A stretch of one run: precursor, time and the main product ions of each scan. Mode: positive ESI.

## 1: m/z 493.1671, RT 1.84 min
#Ion m/z;I(rel)
481.3307;2
423.2581;3
334.8988;2
334.8354;6
334.8012;2
266.0748;50
266.0522;11
250.0795;100
237.7410;2
170.9051;2
150.0066;2
134.0325;82

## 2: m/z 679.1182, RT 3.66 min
#Ion m/z;I(rel)
513.0710;40
489.0702;29
471.0614;33
429.0489;33
417.0497;10
411.0394;34
405.0500;12
399.0383;23
387.0387;100
369.0274;64
351.0175;11
334.7471;11
334.7103;13
140.0682;8

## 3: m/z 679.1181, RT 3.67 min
#Ion m/z;I(rel)
633.1132;7
531.0811;7
513.0690;40
489.0703;53
471.0614;25
429.0488;32
417.0513;7
411.0391;21
405.0483;21
399.0381;26
387.0384;100
369.0721;7
369.0280;66
351.0183;8

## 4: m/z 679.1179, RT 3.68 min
#Ion m/z;I(rel)
513.0707;56
489.0699;46
471.0597;41
435.0402;7
429.0489;53
417.0464;8
411.0411;30
405.0489;13
399.0363;32
398.9903;7
387.0384;100
381.0290;11
369.0277;70
351.0182;14

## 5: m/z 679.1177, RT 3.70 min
#Ion m/z;I(rel)
633.1088;10
513.0716;52
489.0702;51
471.0590;32
453.0499;5
429.0484;46
417.0489;16
411.0388;33
405.0490;19
399.0370;29
387.0386;100
381.0283;10
369.0274;78
351.0208;17

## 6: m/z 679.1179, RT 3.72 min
#Ion m/z;I(rel)
633.1287;4
513.0709;43
489.0701;42
471.0585;31
453.0522;5
429.0500;36
417.0499;9
411.0387;24
405.0471;12
399.0398;19
387.0384;100
381.0300;6
369.0275;59
351.0185;12

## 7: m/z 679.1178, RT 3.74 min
#Ion m/z;I(rel)
633.1113;9
513.0702;42
489.0709;48
471.0587;24
453.0505;5
429.0496;39
417.0473;14
411.0389;29
405.0493;16
399.0385;28
387.0382;100
381.0280;9
369.0279;65
351.0157;17

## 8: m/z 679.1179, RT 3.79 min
#Ion m/z;I(rel)
633.1109;6
513.0688;48
489.0690;49
471.0586;33
429.0502;37
417.0489;16
411.0380;30
405.0500;19
399.0366;26
387.0380;100
381.0301;9
369.0276;59
351.0161;14
140.0681;9

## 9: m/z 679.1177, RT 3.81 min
#Ion m/z;I(rel)
633.1174;6
513.0712;44
489.0708;51
471.0603;30
429.0489;33
417.0476;15
411.0376;27
405.0489;17
399.0377;27
387.0383;100
386.9882;6
369.0279;61
351.0181;16
140.0683;41

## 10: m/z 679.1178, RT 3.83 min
#Ion m/z;I(rel)
633.1153;9
513.0693;50
489.0691;40
471.0573;28
429.0489;41
417.0487;9
411.0384;33
405.0494;14
399.0385;26
387.0381;100
381.0288;7
369.0277;65
351.0205;11
140.0682;10

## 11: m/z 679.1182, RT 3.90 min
#Ion m/z;I(rel)
633.1031;6
513.0681;36
489.0716;45
471.0587;24
429.0493;31
417.0493;14
411.0371;28
405.0475;16
399.0399;25
387.0384;100
381.0291;6
369.0274;58
351.0156;13
220.8865;5

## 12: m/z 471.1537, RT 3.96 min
#Ion m/z;I(rel)
471.1542;18
443.1576;10
425.1481;100
365.1259;28
341.1265;11
323.1164;70
305.1053;20
281.1042;4
168.9016;4
158.9966;9
95.1228;3

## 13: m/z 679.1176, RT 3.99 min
#Ion m/z;I(rel)
633.1103;7
513.0700;42
489.0707;45
471.0585;27
453.0493;5
429.0488;42
417.0482;14
411.0381;29
405.0499;14
399.0375;30
387.0383;100
381.0291;9
369.0278;68
351.0168;13

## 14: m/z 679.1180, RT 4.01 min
#Ion m/z;I(rel)
542.0121;7
513.0683;52
512.0868;7
489.0692;49
471.0602;31
429.0485;39
417.0515;16
411.0374;37
405.0504;10
399.0383;28
387.0379;100
381.0283;6
369.0284;57
351.0204;14

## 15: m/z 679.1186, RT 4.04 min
#Ion m/z;I(rel)
633.1143;6
513.0701;44
489.0695;51
471.0610;30
453.0476;5
429.0497;39
417.0505;10
411.0375;35
405.0483;13
399.0377;32
387.0384;100
381.0258;5
369.0281;65
351.0204;12

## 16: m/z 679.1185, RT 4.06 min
#Ion m/z;I(rel)
517.1326;23
513.0707;51
489.0700;52
471.0591;26
429.0495;38
417.0471;13
411.0355;38
399.0404;23
387.0387;100
369.0281;60
351.0200;12

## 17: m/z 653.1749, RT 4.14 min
#Ion m/z;I(rel)
607.1694;100
463.1293;30
445.1164;72
433.1164;37
429.1062;19
427.1057;27
415.1060;39
411.0960;51
237.0278;49
219.1013;26
219.0174;51
193.0861;32
176.0830;33
161.0596;20

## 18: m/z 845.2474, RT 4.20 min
#Ion m/z;I(rel)
845.2462;100
719.2150;43
683.1949;7
575.1675;4
557.1616;16
499.1151;3
397.0896;3
379.0814;4
351.1066;3
337.0705;6
313.0689;4
283.0622;3
251.0919;4
206.8897;3

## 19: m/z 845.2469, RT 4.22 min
#Ion m/z;I(rel)
845.2456;100
719.2168;50
683.1978;7
575.1683;8
557.1627;20
320.3509;5
232.2662;4
177.0548;4

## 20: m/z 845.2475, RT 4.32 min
#Ion m/z;I(rel)
845.2487;100
719.2136;24
683.1919;22
557.1665;35
413.1194;9
334.7730;7
334.7374;14
334.7029;8
293.9651;6
205.7653;7
80.1154;5

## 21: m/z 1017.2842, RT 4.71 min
#Ion m/z;I(rel)
1017.2837;100
891.2501;27
871.2319;3
765.2249;9
745.2010;4
619.1646;6
581.1495;3
563.1768;3
455.1152;18
395.0944;19
353.0846;2
329.0842;5
269.0617;2
147.0436;2

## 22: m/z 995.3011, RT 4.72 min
#Ion m/z;I(rel)
415.1219;3
373.1121;3
293.1013;6
291.0851;3
275.0913;20
271.0811;3
255.0639;3
231.0659;4
201.0552;4
147.0440;100
145.0493;4
127.0390;66
109.0283;5
85.0289;3

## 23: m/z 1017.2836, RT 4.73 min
#Ion m/z;I(rel)
1017.2827;100
891.2550;20
871.2264;3
765.2225;10
746.2766;3
745.1900;4
670.4285;3
619.1650;3
581.1508;4
563.1782;4
455.1193;10
395.0946;18
334.7617;2
269.0647;2

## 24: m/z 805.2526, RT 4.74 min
#Ion m/z;I(rel)
746.2772;3
517.1710;4
487.1588;6
469.1488;5
355.1178;23
349.1092;3
337.1067;100
325.1067;71
307.0952;11
305.0808;22
293.0808;5
201.0544;18
137.0595;15
127.0390;33

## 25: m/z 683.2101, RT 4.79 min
#Ion m/z;I(rel)
557.1626;76
499.1213;2
487.1245;8
413.1180;7
361.0884;3
251.0911;100
219.0651;27
203.0703;3
177.0546;65
175.0384;4
149.0210;15
145.0282;4
127.0391;19

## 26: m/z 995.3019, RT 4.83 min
#Ion m/z;I(rel)
597.1853;2
293.1015;6
291.0851;3
275.0912;17
201.0544;3
147.0439;100
127.0390;31
109.0286;2

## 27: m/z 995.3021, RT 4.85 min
#Ion m/z;I(rel)
493.1160;47
343.0639;9
299.0734;3
293.1028;5
291.0860;3
275.0911;21
273.0758;2
255.0655;2
201.0546;4
147.0439;100
145.0491;2
127.0390;31
107.0494;2

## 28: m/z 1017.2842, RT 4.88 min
#Ion m/z;I(rel)
1017.2832;100
891.2522;15
871.2233;4
765.2219;3
747.6277;1
747.2100;1
745.1926;4
687.1902;1
619.1629;3
455.1158;27
395.0933;3
387.2633;1
380.4401;1
329.0851;6

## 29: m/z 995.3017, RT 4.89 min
#Ion m/z;I(rel)
597.1818;3
293.1019;7
291.0865;3
275.0909;19
201.0545;4
165.0537;2
147.0439;100
145.0494;2
127.0390;32
109.0287;2

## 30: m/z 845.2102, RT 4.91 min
#Ion m/z;I(rel)
845.2090;100
719.1785;62
715.7908;6
593.1481;41
455.1163;35
395.0952;65
391.1020;17
353.0833;10
329.0847;8
311.0735;7
269.0626;13
165.8134;5
127.0391;12
65.9219;5

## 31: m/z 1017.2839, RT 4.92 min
#Ion m/z;I(rel)
1017.2829;100
891.2496;26
765.2210;8
746.2341;4
745.1938;10
619.1660;11
563.1730;5
455.1167;17
395.0950;25
334.8267;3
334.7948;3
147.0449;3
127.0387;3
74.9691;3

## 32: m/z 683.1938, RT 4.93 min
#Ion m/z;I(rel)
683.1936;100
557.1627;63
487.1204;1
413.1200;9
361.0891;3
360.0800;2
251.0911;15
219.0653;3
217.0463;2
203.0705;4
177.0547;10
149.0209;2
137.0591;1
127.0388;6

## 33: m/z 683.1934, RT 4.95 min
#Ion m/z;I(rel)
683.1936;100
557.1626;54
487.1234;2
486.1139;2
413.1194;8
361.0881;2
360.0818;2
251.0912;41
249.0749;1
219.0651;10
177.0545;34
175.0384;2
145.0284;2
127.0391;12

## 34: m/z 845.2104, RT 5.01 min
#Ion m/z;I(rel)
845.2094;100
747.4747;4
719.1792;43
663.5417;3
593.1473;27
575.1361;4
455.1157;21
449.1046;4
413.0811;4
395.0937;9
329.0837;14
251.0899;4
132.9829;3
127.0392;4

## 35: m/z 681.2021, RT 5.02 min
#Ion m/z;I(rel)
670.4539;3
631.0366;3
334.7925;3
249.0755;100
231.0653;8
219.0636;9
217.0499;5
213.0536;3
201.0546;14
177.0544;4
175.0387;18
137.0594;4
127.0389;28
82.9174;2

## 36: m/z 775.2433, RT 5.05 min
#Ion m/z;I(rel)
343.1172;13
325.1067;10
311.0908;3
307.0968;5
295.0961;18
177.0545;100
175.0388;9
149.0595;3
147.0439;8
145.0284;8
127.0390;8
107.0493;2

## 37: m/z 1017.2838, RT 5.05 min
#Ion m/z;I(rel)
1017.2827;100
891.2514;18
871.2244;6
765.2164;2
747.4490;2
745.1925;7
619.1636;5
601.1547;1
459.1258;1
455.1153;32
395.0961;2
353.0820;1
329.0837;4
313.0692;2

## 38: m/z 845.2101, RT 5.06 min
#Ion m/z;I(rel)
845.2101;100
719.1781;33
593.1473;12
575.1330;5
515.1121;5
473.1054;2
455.1158;68
449.1053;3
395.0941;9
353.0842;2
329.0838;31
269.0629;2
267.0840;2
149.0207;4

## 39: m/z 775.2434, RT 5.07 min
#Ion m/z;I(rel)
343.1171;9
325.1067;10
311.0909;3
307.0961;5
295.0963;21
177.0545;100
175.0389;9
149.0594;2
147.0439;12
145.0283;7
127.0391;8
107.0493;2

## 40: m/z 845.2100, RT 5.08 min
#Ion m/z;I(rel)
845.2091;100
719.1795;31
645.1913;3
593.1472;11
575.1359;6
515.1139;4
455.1161;59
395.0954;8
393.1154;3
329.0841;25
312.8492;3
259.7197;3
163.1115;3
149.0213;3

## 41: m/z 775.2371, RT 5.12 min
#Ion m/z;I(rel)
385.1279;6
357.1329;3
343.1175;22
325.1070;14
307.0961;4
295.0963;17
181.0498;3
177.0545;100
175.0391;7
167.0701;5
149.0595;3
147.0440;40
145.0283;7
127.0390;15

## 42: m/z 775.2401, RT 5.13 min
#Ion m/z;I(rel)
343.1172;15
325.1068;17
311.0907;3
307.0961;4
295.0963;15
187.0599;3
177.0545;100
175.0389;6
149.0595;2
147.0440;40
145.0282;7
127.0390;14

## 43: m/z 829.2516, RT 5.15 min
#Ion m/z;I(rel)
829.2520;100
703.2173;14
651.9592;4
641.2177;15
541.1697;16
415.1348;7
359.4005;4

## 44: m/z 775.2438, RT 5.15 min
#Ion m/z;I(rel)
343.1177;10
325.1068;12
311.0907;4
307.0962;5
295.0963;17
177.0546;100
175.0388;8
149.0594;2
147.0440;17
145.0284;5
127.0389;13

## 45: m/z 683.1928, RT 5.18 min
#Ion m/z;I(rel)
683.1939;100
653.1815;10
557.1633;27
527.1524;10
488.1283;23
487.1200;5
458.1558;8
363.1037;6
362.0966;9
293.0623;12
219.0627;6
177.0152;5
169.0470;4
148.0128;5

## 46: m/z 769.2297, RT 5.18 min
#Ion m/z;I(rel)
769.2332;100
643.1996;48
580.8271;4
499.1550;9
425.1191;7
337.1078;11
201.0389;3
177.0546;37
127.0391;9
104.0916;3

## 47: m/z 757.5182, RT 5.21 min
#Ion m/z;I(rel)
757.5171;31
631.2033;3
325.1067;100
293.0802;7
201.0545;11
177.0545;47
175.0388;26
165.0546;13
161.0595;4
150.0674;4
149.0596;16
145.0284;6
133.0284;27
127.0390;29

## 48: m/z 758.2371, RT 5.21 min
#Ion m/z;I(rel)
326.1102;100
325.1067;86
201.0545;12
178.0580;20
177.0545;54
176.0423;12
175.0389;37
165.0546;15
150.0637;7
149.0597;20
134.0318;9
133.0285;37
128.0423;9
127.0390;41

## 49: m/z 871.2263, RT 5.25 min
#Ion m/z;I(rel)
871.2253;100
747.6132;4
745.1935;41
619.1612;28
601.1575;4
455.1158;23
417.1191;11
395.0952;33
373.0887;4
353.0839;5
329.0840;8
269.0627;7
147.0444;5
127.0390;7

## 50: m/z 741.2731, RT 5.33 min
#Ion m/z;I(rel)
741.2729;62
709.2438;12
636.2164;21
495.4012;4
423.1410;15
337.1269;9
334.8285;5
334.7970;4
323.1099;9
207.9200;4
205.0470;100
160.9872;3
53.9768;3

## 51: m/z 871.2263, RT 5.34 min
#Ion m/z;I(rel)
871.2245;100
824.0349;5
765.0414;5
760.3829;5
747.6315;7
747.5067;8
745.1941;36
619.1596;17
455.1172;47
361.9041;5
329.1172;5
329.0851;21
224.1178;5
89.8669;4

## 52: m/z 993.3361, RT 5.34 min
#Ion m/z;I(rel)
993.3347;100
799.2720;5
798.2698;90
797.2578;21
783.2448;6
769.2574;4
746.2830;5
665.2220;5
647.2127;5
635.2105;4
619.2206;9
334.8497;6
334.8172;5
175.0366;18

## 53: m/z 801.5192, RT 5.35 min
#Ion m/z;I(rel)
801.5195;100
674.0240;6
627.7707;4
456.2969;4
454.2638;6
367.2292;6
272.1594;9
254.1489;6
231.2066;5
185.1282;11
171.0877;6
118.1229;6
100.0509;14
86.0969;13

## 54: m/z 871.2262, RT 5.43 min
#Ion m/z;I(rel)
871.2250;100
747.6923;3
745.1945;31
619.1620;9
601.1456;3
541.1323;5
455.1776;4
455.1161;65
451.0917;2
395.0951;4
393.1141;3
329.0851;22
313.0659;4
149.0204;4

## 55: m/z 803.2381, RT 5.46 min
#Ion m/z;I(rel)
371.1123;91
353.1019;10
339.0861;69
219.0652;15
196.0729;28
195.0651;30
187.0389;6
179.0702;21
178.0625;12
177.0546;100
175.0389;26
151.0389;78
145.0285;8
127.0390;11

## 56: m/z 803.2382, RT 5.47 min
#Ion m/z;I(rel)
371.1122;99
353.1021;11
339.0859;78
219.0650;20
201.0549;7
196.0728;33
195.0651;30
179.0701;23
178.0623;15
177.0545;100
175.0388;28
151.0388;82
145.0283;9
127.0390;12

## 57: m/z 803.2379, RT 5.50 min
#Ion m/z;I(rel)
371.1120;100
353.1013;14
339.0857;67
219.0658;20
201.0550;6
196.0729;30
195.0651;32
179.0703;23
178.0621;16
177.0545;95
175.0389;24
151.0389;83
145.0284;12
127.0390;13

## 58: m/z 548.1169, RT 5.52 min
#Ion m/z;I(rel)
548.1163;100
422.0840;49
395.9646;2
334.8911;2
334.8475;8
334.8111;5
278.0422;11
260.9271;3
172.8511;2
121.0289;3
110.0607;2

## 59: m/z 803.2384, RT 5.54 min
#Ion m/z;I(rel)
371.1122;100
353.1012;15
339.0862;69
219.0659;17
196.0732;29
195.0650;26
187.0387;6
179.0700;17
178.0623;11
177.0546;88
175.0389;21
151.0389;72
145.0287;7
127.0390;22

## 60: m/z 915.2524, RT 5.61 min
#Ion m/z;I(rel)
915.2538;100
789.2201;36
663.1892;30
461.1425;10
455.1153;25
422.9323;7
408.3386;7
395.0936;53
332.4122;7
311.0798;7
119.0125;6
100.8569;6

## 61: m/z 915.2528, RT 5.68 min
#Ion m/z;I(rel)
915.2513;100
842.3754;3
789.2209;34
663.1888;20
585.1566;3
455.1168;15
427.0812;3
395.0944;4
357.0951;4
329.0832;12
289.7159;3
218.2484;3
167.8503;3
127.0389;5

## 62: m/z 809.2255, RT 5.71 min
#Ion m/z;I(rel)
809.2253;100
749.1946;3
747.2267;3
683.1928;28
670.4145;2
647.1759;2
621.1952;8
581.1647;2
539.1519;3
521.1396;12
395.1097;3
329.0840;5
185.0423;6
149.0204;2

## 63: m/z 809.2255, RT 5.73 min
#Ion m/z;I(rel)
809.2248;100
766.7098;3
683.1910;20
621.1942;11
539.1498;4
521.1407;11
395.1097;6
185.0421;3
102.9535;2
66.9555;2

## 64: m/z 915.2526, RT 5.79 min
#Ion m/z;I(rel)
915.2511;100
886.2261;2
789.2200;31
747.6825;3
747.5450;2
663.1911;11
645.1793;4
585.1557;3
459.1265;2
455.1157;71
395.0947;7
357.0957;4
353.0850;3
329.0840;16

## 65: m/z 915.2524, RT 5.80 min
#Ion m/z;I(rel)
915.2520;100
825.0474;5
789.2206;32
663.1902;12
477.2471;4
455.1152;60
454.0752;4
453.9097;5
395.0948;5
362.2913;5
354.8732;6
329.0836;18
186.9429;4

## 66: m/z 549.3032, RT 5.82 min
#Ion m/z;I(rel)
549.3002;6
521.3056;9
436.2188;54
408.2236;100
407.2285;16
391.1980;10
339.1659;18
323.1346;71
311.1717;9
211.1437;10
183.1491;63
115.0867;32
86.0970;10
70.0658;79

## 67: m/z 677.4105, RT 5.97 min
#Ion m/z;I(rel)
677.4047;100
532.2941;5
497.3448;24
467.3344;5
396.4095;4
371.1811;3
335.9337;3
334.9234;6
334.8728;12
334.8349;7
203.0527;10
90.8611;3
82.9191;3
52.9761;3

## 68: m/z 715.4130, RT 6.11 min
#Ion m/z;I(rel)
670.3552;100
652.3437;11
642.3615;30
625.3320;8
624.3462;6
557.2706;30
529.2747;13
452.2858;9
403.1952;5
347.1356;5
339.2023;8
311.2076;8
211.1427;6
183.1488;15

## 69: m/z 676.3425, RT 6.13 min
#Ion m/z;I(rel)
676.3423;100
658.3318;15
648.3458;1
531.2899;25
513.2805;1
503.2958;2
472.2506;1
443.2752;1
359.1675;1
95.9124;1

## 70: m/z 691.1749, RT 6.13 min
#Ion m/z;I(rel)
691.1699;100
670.4267;2
631.1516;4
565.1423;21
529.1191;2
505.1179;4
503.1423;8
463.1116;3
421.0974;4
403.0902;10
335.0715;2
334.9243;3
334.8902;2
277.0583;17

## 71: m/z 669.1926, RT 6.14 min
#Ion m/z;I(rel)
578.6870;3
545.1696;8
458.5520;2
445.4451;2
384.8083;2
257.0822;30
256.0796;64
255.0763;100
229.0893;6
228.0842;9
227.0809;13
193.9252;2
128.0425;3
127.0389;6

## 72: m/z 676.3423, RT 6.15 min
#Ion m/z;I(rel)
676.3421;100
658.3325;12
651.6268;3
531.2896;16
110.0692;3
83.9765;3
71.9433;3
51.0808;3

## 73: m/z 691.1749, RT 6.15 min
#Ion m/z;I(rel)
691.1649;100
631.1483;4
589.1353;3
565.1407;20
529.1199;3
505.1183;4
503.1371;9
463.1104;6
421.0944;4
410.1288;4
403.0852;10
379.3047;3
277.0579;17
240.8456;3

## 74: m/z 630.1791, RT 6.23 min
#Ion m/z;I(rel)
630.1790;100
568.1773;15
486.1356;8
370.2012;6
338.2424;6
329.0876;7
324.0839;39
242.9722;6
199.1324;48
133.0865;7
119.9236;5
89.0602;8

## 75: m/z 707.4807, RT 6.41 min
#Ion m/z;I(rel)
662.4226;100
634.4279;19
591.3857;13
563.3910;8
549.3391;19
492.3160;6
478.3015;12
421.2804;23
393.2853;8
379.2327;6
325.2229;8
308.1964;33
212.1392;10
86.0969;11

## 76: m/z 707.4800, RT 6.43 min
#Ion m/z;I(rel)
662.4226;100
634.4288;17
591.3864;11
563.3917;7
549.3395;17
478.3023;11
421.2804;20
393.2850;9
381.2495;5
379.2336;6
325.2230;7
308.1964;27
212.1393;8
86.0969;9

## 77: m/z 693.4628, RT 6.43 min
#Ion m/z;I(rel)
662.4232;100
634.4276;14
591.3892;11
563.3928;7
549.3416;14
478.3018;9
421.2809;22
393.2814;8
381.2492;6
379.2328;5
325.2240;9
308.1967;33
212.1391;12
86.0968;7

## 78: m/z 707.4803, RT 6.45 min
#Ion m/z;I(rel)
662.4227;100
634.4276;18
591.3867;12
563.3931;5
549.3403;15
492.3181;5
478.3022;10
421.2803;19
393.2858;7
379.2335;5
325.2224;9
308.1965;27
212.1398;8
86.0969;10

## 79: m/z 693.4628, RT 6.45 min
#Ion m/z;I(rel)
689.2666;8
662.4225;100
634.4318;10
591.3873;9
549.3418;14
478.3007;8
421.2786;20
325.2249;10
308.1972;26
212.1393;6
86.0970;10

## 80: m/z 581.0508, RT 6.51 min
#Ion m/z;I(rel)
581.0514;29
533.3772;3
369.0430;3
351.0286;9
346.0235;53
343.9861;3
334.9138;5
334.8800;3
328.0127;100
310.0017;14
277.8121;2
263.0683;2
212.8633;2
210.2023;2

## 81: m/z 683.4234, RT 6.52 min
#Ion m/z;I(rel)
638.3655;100
620.3560;6
610.3708;29
593.3434;13
525.2839;11
497.2873;6
480.2587;7
452.2856;18
424.2903;6
339.2018;8
311.2066;6
268.1650;6
211.1441;5
183.1492;4

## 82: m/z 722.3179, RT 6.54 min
#Ion m/z;I(rel)
676.3107;100
334.9197;13
334.8864;11
280.7750;6

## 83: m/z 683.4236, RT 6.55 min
#Ion m/z;I(rel)
638.3657;100
610.3708;39
593.3442;14
525.2836;16
497.2890;14
480.2598;19
452.2856;35
428.2301;13
339.2031;26
311.2079;31
268.1660;23
240.1708;17
211.1441;19
183.1494;30

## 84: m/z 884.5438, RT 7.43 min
#Ion m/z;I(rel)
884.5432;100
852.5182;8
607.2544;5
606.2460;25
605.2390;37
574.2192;5
562.2556;7
547.2334;10
546.2201;3
545.2178;35
534.2249;8
533.2178;17
506.2304;3
474.2024;4

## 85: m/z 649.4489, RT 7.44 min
#Ion m/z;I(rel)
369.2225;4
299.1827;9
297.1664;2
283.1511;5
269.1718;9
253.1405;60
251.1252;3
223.1299;100
207.0987;53
193.1195;36
177.0882;93
131.1067;5
59.0499;5

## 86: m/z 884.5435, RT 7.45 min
#Ion m/z;I(rel)
884.5427;100
852.5181;8
607.2540;4
606.2458;28
605.2388;37
574.2190;4
562.2572;8
547.2333;9
546.2246;4
545.2177;37
534.2247;9
533.2177;19
474.2044;3
473.1969;3

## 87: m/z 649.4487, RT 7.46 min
#Ion m/z;I(rel)
369.2244;4
299.1822;9
283.1515;4
269.1719;9
253.1404;63
251.1244;3
223.1300;100
207.0988;52
193.1195;36
177.0882;95
131.1067;5
59.0499;4

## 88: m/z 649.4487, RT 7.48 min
#Ion m/z;I(rel)
369.2247;6
299.1827;8
283.1508;4
269.1718;8
253.1404;61
251.1250;3
223.1299;100
207.0987;50
193.1195;33
177.0882;91
131.1066;5
59.0499;4

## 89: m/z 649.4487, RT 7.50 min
#Ion m/z;I(rel)
369.2236;5
299.1827;8
297.1664;3
283.1502;4
269.1718;7
253.1404;60
251.1246;3
223.1299;100
207.0987;50
193.1194;36
177.0882;94
131.1065;5
59.0499;3

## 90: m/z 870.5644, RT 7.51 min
#Ion m/z;I(rel)
870.5641;100
838.5386;3
593.2738;3
592.2676;24
591.2600;10
560.2414;2
548.2788;6
533.2539;5
531.2383;12
520.2463;9
519.2388;13
492.2518;3
460.2243;3
459.2178;3

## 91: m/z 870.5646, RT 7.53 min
#Ion m/z;I(rel)
870.5639;100
838.5392;3
593.2746;2
592.2672;23
591.2598;10
560.2426;2
548.2773;6
533.2538;5
531.2383;12
520.2460;9
519.2385;13
492.2521;3
460.2254;2
459.2173;3

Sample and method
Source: Saponaria officinalis
Instrument: Orbitrap Fusion
This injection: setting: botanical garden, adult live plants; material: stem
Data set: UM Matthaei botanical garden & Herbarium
